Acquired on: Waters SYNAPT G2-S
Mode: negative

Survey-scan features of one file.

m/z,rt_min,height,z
195.913,1.11,5.4e2,-
262.854,1.11,5.2e2,-
716.752,1.11,3.6e2,-
468.853,1.13,4.0e2,-
656.784,1.13,3.9e2,-
558.792,1.13,3.4e2,-
422.810,1.13,3.0e2,-
534.877,1.13,2.8e2,-
738.798,1.13,2.8e2,-
273.881,1.13,2.5e2,-
444.891,1.13,2.5e2,-
603.829,1.13,2.4e2,-
248.901,1.15,3.6e2,-
436.877,1.15,3.2e2,-
379.921,1.15,2.9e2,-
722.828,1.15,2.9e2,-
476.809,1.15,2.7e2,-
248.860,1.15,2.6e2,-
260.918,1.15,2.1e2,-
238.915,1.15,1.5e2,-
178.933,1.17,6.5e2,-
426.861,1.17,4.6e2,-
211.909,1.17,4.0e2,-
786.738,1.17,3.9e2,-
317.878,1.17,2.9e2,-
408.823,1.17,2.8e2,-
360.873,1.17,2.7e2,-
368.887,1.17,2.7e2,-
239.871,1.17,2.2e2,-
466.885,1.19,4.2e2,-
502.902,1.19,4.2e2,-
170.944,1.19,3.2e2,-
168.907,1.19,2.6e2,-
686.773,1.19,2.4e2,-
521.913,1.19,2.3e2,-
446.868,1.19,1.7e2,-
428.897,1.20,3.7e2,-
557.788,1.20,2.9e2,-
341.864,1.20,2.8e2,-
702.751,1.20,2.6e2,-
